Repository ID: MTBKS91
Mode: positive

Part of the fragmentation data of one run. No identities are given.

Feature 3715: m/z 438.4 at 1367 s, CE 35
239.1   296
421.0   1000

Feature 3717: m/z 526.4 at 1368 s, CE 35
327.2   1000
509.0   550

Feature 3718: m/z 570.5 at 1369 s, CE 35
371.1   1000
553.0   301

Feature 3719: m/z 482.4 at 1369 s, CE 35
283.2   816
465.1   1000

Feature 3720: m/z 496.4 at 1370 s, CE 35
283.2   841
479.0   1000

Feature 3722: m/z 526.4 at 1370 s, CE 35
327.2   1000
509.0   590

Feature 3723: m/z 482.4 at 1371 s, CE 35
283.2   990
464.6   281
465.3   1000

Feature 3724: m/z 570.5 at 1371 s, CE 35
371.3   1000
553.1   245

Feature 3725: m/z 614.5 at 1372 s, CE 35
415.2   1000
597.1   221

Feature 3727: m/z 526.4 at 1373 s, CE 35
327.2   1000
509.0   514

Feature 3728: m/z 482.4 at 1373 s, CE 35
283.3   919
464.5   170
465.2   1000

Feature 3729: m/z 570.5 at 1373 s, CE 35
371.3   1000
553.2   276

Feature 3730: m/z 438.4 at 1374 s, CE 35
239.2   300
421.0   1000

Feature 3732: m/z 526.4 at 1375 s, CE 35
327.2   1000
509.0   542

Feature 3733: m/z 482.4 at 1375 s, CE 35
283.2   995
464.6   236
465.2   1000

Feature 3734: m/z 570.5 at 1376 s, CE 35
371.2   1000
541.6   79
553.2   279

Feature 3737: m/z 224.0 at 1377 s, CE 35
182.9   1000

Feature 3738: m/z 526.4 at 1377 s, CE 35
327.2   1000
508.5   57
509.2   460

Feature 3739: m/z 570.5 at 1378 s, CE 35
371.2   1000
541.7   87
553.0   374

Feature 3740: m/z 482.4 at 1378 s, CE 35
283.3   970
464.2   90
465.1   1000

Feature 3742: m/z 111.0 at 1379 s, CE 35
90.6   1000
99.4   152

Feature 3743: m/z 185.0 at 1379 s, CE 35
141.1   991
143.9   1000

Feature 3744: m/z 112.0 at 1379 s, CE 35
91.3   1000
99.8   58
100.5   131

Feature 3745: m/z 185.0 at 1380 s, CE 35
142.2   41
143.0   1000
145.9   995

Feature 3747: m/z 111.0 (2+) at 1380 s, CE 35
90.6   1000
99.5   123

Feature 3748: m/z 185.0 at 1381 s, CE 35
141.0   1000
143.9   963

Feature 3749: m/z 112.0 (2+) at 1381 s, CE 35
90.9   227
91.6   1000
100.2   160

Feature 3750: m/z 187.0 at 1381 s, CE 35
142.2   42
143.0   997
145.9   1000

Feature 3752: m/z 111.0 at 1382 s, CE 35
90.5   1000
99.4   150

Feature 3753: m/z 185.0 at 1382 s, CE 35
141.0   1000
143.9   953

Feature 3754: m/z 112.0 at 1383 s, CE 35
91.4   1000
100.2   184

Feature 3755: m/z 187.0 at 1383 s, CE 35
142.9   1000
145.9   938

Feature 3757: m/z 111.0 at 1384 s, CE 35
90.5   1000
99.5   159

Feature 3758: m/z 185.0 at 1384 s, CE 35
141.0   1000
144.0   1000

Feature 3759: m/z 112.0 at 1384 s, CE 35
90.9   566
91.6   1000
99.8   124
100.4   209

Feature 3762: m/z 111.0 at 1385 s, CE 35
90.5   1000
99.5   92

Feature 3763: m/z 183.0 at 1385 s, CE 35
139.1   78
142.0   1000

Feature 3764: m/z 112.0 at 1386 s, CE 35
90.8   508
91.6   1000
100.2   317

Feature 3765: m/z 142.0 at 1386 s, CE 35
97.9   1000
100.9   63
114.0   58

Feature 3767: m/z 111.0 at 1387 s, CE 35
90.3   1000
98.8   58
99.5   133

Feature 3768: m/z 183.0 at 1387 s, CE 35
139.1   62
142.1   1000

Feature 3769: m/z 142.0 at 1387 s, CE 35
98.0   1000
101.0   42
113.9   55

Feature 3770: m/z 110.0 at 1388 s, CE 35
89.5   1000
98.3   171

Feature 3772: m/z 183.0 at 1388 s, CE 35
139.0   67
141.9   1000

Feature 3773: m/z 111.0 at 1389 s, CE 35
89.9   817
90.5   1000
98.7   159
99.5   236

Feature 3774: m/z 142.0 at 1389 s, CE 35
97.9   1000

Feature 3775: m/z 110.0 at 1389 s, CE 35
89.6   1000
98.4   117

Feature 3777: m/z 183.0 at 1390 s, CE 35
139.1   56
141.9   1000

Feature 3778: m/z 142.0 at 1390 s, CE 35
97.9   1000

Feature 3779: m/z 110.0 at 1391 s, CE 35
89.6   1000
98.5   107

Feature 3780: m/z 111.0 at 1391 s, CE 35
90.2   1000
98.7   91
99.5   115

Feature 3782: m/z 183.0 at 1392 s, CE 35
139.1   41
141.9   1000

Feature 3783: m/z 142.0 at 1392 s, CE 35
97.9   1000

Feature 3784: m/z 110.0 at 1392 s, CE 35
89.6   1000
98.3   107

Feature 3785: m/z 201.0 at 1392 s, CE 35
155.0   1000
159.9   297
182.9   117
185.8   194

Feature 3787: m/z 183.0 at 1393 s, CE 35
142.0   1000

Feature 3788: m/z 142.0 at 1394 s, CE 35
97.9   1000
113.9   59

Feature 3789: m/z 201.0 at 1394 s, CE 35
155.0   1000
159.9   279
182.9   111
185.7   195

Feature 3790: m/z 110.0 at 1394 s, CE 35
89.6   1000
98.4   96

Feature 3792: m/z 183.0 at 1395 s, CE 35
142.1   1000

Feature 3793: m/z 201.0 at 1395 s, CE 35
155.0   1000
160.0   246
182.9   90
185.8   158

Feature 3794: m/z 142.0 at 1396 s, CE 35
97.9   1000
114.0   66

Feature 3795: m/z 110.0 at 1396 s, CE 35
89.6   1000
98.4   140

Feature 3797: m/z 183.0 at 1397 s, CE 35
139.0   43
142.0   1000

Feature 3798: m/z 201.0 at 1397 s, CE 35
155.0   1000
159.9   222
183.0   83
185.8   184

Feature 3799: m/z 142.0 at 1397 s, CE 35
97.9   1000
114.0   57

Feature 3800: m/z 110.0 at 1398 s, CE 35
89.6   1000
98.5   134

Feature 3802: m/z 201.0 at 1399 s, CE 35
154.9   1000
160.0   207
183.0   70
185.8   170

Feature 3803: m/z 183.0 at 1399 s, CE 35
141.9   1000

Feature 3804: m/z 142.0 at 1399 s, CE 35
97.9   1000
113.9   55

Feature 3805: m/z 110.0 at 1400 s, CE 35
89.5   1000
98.4   227

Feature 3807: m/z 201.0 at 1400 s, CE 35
155.0   1000
159.9   175
182.9   75
185.8   175

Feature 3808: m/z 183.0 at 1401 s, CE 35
139.1   46
142.0   1000

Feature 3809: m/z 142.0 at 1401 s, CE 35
97.9   1000
114.0   71
